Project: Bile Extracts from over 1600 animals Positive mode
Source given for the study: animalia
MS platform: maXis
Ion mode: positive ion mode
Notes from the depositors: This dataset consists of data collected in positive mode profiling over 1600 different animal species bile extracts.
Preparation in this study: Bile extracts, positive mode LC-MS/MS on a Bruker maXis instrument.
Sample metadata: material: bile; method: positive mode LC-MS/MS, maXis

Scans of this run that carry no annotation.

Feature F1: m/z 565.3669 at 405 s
m/z: 171.0637, 183.1032, 184.0362, 184.0747, 226.9405, 271.1525, 303.1279, 329.2009, 339.2178, 425.2163, 465.2406, 562.1021, 563.1203, 565.3733
RelativeIntensity: 25, 24, 25, 120, 18, 26, 23, 19, 25, 25, 33, 69, 73, 999

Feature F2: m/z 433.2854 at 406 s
m/z: 140.0674, 158.9628, 163.0163, 199.0882, 293.1485, 339.2218, 340.2184, 341.2364, 344.9796, 345.9687, 346.9745, 357.1886, 357.2263, 433.2899
RelativeIntensity: 81, 72, 101, 79, 73, 329, 100, 166, 285, 107, 180, 75, 80, 999

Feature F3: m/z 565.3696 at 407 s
m/z: 156.0667, 184.0690, 278.0460, 340.2033, 506.3561, 563.1137, 563.2768, 565.3724
RelativeIntensity: 50, 256, 39, 47, 40, 85, 39, 999

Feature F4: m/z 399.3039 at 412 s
m/z: 135.0014, 163.0159, 184.0725, 191.1454, 250.2552, 264.2582, 311.2945, 321.2053, 340.2186, 381.2056, 399.3055
RelativeIntensity: 47, 82, 125, 41, 111, 48, 62, 50, 75, 38, 999

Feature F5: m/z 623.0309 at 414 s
m/z: 184.0744, 331.9551, 393.9673, 413.9746, 415.9760, 455.9859, 457.9820, 475.9907, 477.9911, 540.0059, 540.9905, 541.0141, 558.0157, 623.0359
RelativeIntensity: 135, 144, 276, 188, 156, 212, 86, 231, 330, 999, 87, 106, 378, 824

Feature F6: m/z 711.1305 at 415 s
m/z: 104.1062, 168.0371, 168.9472, 184.0217, 184.0719, 185.0798, 212.1030, 240.0911, 272.0120, 421.9893, 617.1666, 619.1096, 644.0278, 711.1293
RelativeIntensity: 16, 14, 19, 19, 274, 23, 13, 12, 14, 20, 12, 14, 16, 999

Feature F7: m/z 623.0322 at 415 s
m/z: 184.0708, 331.9541, 351.9550, 393.9666, 413.9768, 415.9721, 455.9846, 475.9922, 477.9861, 539.9037, 540.0079, 541.0137, 558.0186, 623.0326
RelativeIntensity: 100, 152, 100, 225, 190, 110, 184, 272, 382, 103, 999, 141, 354, 879

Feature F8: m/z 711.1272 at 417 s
m/z: 184.0742, 185.0732, 198.9715, 220.1781, 222.1037, 374.2317, 711.1279
RelativeIntensity: 801, 97, 47, 41, 47, 48, 999

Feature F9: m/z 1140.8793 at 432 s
m/z: 146.9827, 184.0741, 627.5276, 628.5459, 751.4193, 751.5224, 752.5251, 808.5839, 809.5829, 810.4240, 810.5975, 811.4644, 811.6036, 812.6049
RelativeIntensity: 176, 101, 117, 47, 38, 252, 108, 72, 64, 35, 999, 49, 500, 152

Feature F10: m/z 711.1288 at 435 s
m/z: 135.0099, 146.9848, 163.0588, 167.0501, 184.0746, 185.0738, 186.0776, 346.9601, 413.2346, 431.0611, 437.0492, 471.0694, 491.0260, 711.1239
RelativeIntensity: 13, 14, 13, 14, 323, 12, 25, 12, 17, 13, 16, 29, 15, 999

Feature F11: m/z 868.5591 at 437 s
m/z: 146.9836, 184.0735, 605.5398, 627.4899, 627.5410, 628.5493, 724.4585, 751.4611, 751.5175, 752.5120, 810.5890, 811.6091, 812.6322, 868.5674
RelativeIntensity: 274, 999, 54, 50, 145, 69, 50, 74, 138, 68, 318, 183, 50, 100

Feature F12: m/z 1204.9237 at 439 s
m/z: 104.1130, 184.0720, 751.5292, 760.5850, 782.5535, 783.5702, 784.6030, 796.5778, 808.5760, 809.6555, 810.5964, 811.6108, 812.6083, 832.5948
RelativeIntensity: 66, 187, 91, 61, 98, 52, 55, 60, 86, 53, 999, 542, 262, 65
